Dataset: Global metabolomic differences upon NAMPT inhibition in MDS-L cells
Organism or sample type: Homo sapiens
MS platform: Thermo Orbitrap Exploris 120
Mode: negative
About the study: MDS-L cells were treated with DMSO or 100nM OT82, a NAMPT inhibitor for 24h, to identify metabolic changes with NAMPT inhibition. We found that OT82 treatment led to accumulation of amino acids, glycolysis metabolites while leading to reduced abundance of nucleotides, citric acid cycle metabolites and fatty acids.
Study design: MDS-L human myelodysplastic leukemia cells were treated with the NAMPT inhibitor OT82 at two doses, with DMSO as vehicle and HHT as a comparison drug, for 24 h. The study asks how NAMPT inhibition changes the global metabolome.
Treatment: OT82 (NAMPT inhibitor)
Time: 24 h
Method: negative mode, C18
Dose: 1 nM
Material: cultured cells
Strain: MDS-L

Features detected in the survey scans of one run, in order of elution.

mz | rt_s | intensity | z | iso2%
237.150 | 125 | 8.8e4 | - | -
802.597 | 125 | 6.1e4 | - | -
431.177 | 125 | 5.5e4 | - | -
830.592 | 125 | 5.3e4 | - | -
389.274 | 125 | 2.3e5 | - | -
387.286 | 125 | 2.1e5 | - | -
816.576 | 125 | 1.9e5 | 1 | -
844.607 | 125 | 1.4e5 | - | -
332.174 | 125 | 1.3e5 | - | -
794.547 | 125 | 1.2e5 | - | -
585.328 | 125 | 7.3e4 | - | -
185.155 | 125 | 7.1e4 | - | -
337.239 | 125 | 6.4e4 | - | -
155.108 | 125 | 4.8e4 | - | -
457.281 | 125 | 4.7e4 | - | -
869.675 | 125 | 4.5e4 | - | -
311.117 | 125 | 2.0e5 | - | -
837.548 | 125 | 1.3e5 | - | -
287.223 | 125 | 1.1e5 | - | -
385.223 | 125 | 6.6e4 | - | -
501.111 | 125 | 6.6e4 | - | -
129.019 | 125 | 5.7e4 | - | -
739.511 | 125 | 5.5e4 | - | -
148.907 | 125 | 5.3e4 | - | -
804.612 | 125 | 5.2e4 | - | -
281.176 | 125 | 4.9e4 | - | -
99.009 | 125 | 1.1e5 | - | -
197.118 | 125 | 8.1e4 | - | -
840.574 | 125 | 7.9e4 | - | -
423.331 | 125 | 7.1e4 | - | -
137.036 | 125 | 5.8e4 | - | -
251.165 | 125 | 5.1e4 | - | -
229.145 | 126 | 3.2e5 | - | -
787.533 | 126 | 1.1e5 | - | -
445.187 | 126 | 9.2e4 | - | -
357.228 | 126 | 7.9e4 | - | -
373.223 | 126 | 6.6e4 | - | -
806.583 | 126 | 4.9e4 | - | -
804.576 | 126 | 3.5e5 | - | -
283.192 | 126 | 2.2e5 | - | -
212.075 | 126 | 1.6e5 | - | -
791.564 | 126 | 1.4e5 | - | -
377.201 | 126 | 1.3e5 | - | -
812.970 | 126 | 1.2e5 | - | -
761.582 | 126 | 1.2e5 | - | -
758.417 | 126 | 8.6e4 | - | -
89.941 | 126 | 8.0e4 | - | -
395.239 | 126 | 7.4e4 | - | -
241.145 | 126 | 7.2e4 | - | -
459.260 | 126 | 7.1e4 | - | -
225.150 | 126 | 5.3e4 | - | -
267.160 | 126 | 3.6e4 | - | -
721.501 | 126 | 1.0e5 | - | -
136.991 | 126 | 8.3e4 | - | -
763.532 | 126 | 6.7e4 | - | -
392.292 | 126 | 5.7e4 | - | -
129.976 | 126 | 5.5e4 | - | -
462.759 | 126 | 4.9e4 | - | -
483.261 | 126 | 4.3e4 | - | -
180.067 | 127 | 1.4e5 | - | -
369.051 | 127 | 8.6e4 | - | -
854.592 | 127 | 7.2e4 | - | -
319.176 | 127 | 4.8e4 | - | -
345.228 | 127 | 4.5e4 | - | -
191.108 | 127 | 2.9e5 | - | -
868.607 | 127 | 1.6e5 | - | -
347.094 | 127 | 1.3e5 | - | -
808.513 | 127 | 7.3e4 | - | -
742.539 | 127 | 6.7e4 | - | -
358.250 | 127 | 5.3e4 | - | -
441.251 | 127 | 5.0e4 | - | -
263.060 | 127 | 3.5e5 | - | -
836.544 | 127 | 2.4e5 | - | -
720.498 | 127 | 2.2e5 | - | -
93.021 | 127 | 1.6e5 | - | -
378.294 | 127 | 1.6e5 | - | -
779.564 | 127 | 1.1e5 | - | -
776.544 | 127 | 1.1e5 | 1 | -
814.559 | 127 | 9.3e4 | - | -
845.610 | 127 | 8.3e4 | - | -
343.231 | 127 | 7.7e4 | - | -
342.173 | 127 | 7.2e4 | - | -
423.145 | 127 | 7.1e4 | - | -
325.202 | 127 | 6.0e4 | - | -
450.271 | 127 | 5.5e4 | - | -
298.156 | 127 | 5.0e4 | - | -
333.156 | 127 | 4.7e4 | - | -
287.186 | 127 | 2.4e5 | - | -
203.108 | 127 | 1.7e5 | - | -
403.252 | 127 | 1.6e5 | - | -
195.139 | 127 | 1.4e5 | - | -
820.599 | 127 | 1.2e5 | - | -
764.523 | 127 | 1.1e5 | - | -
757.915 | 127 | 1.1e5 | - | -
377.273 | 127 | 6.4e4 | - | -
269.249 | 127 | 5.2e4 | - | -
489.213 | 128 | 2.0e5 | - | -
426.315 | 128 | 1.1e5 | - | -
717.527 | 128 | 9.8e4 | - | -
475.197 | 128 | 9.8e4 | - | -
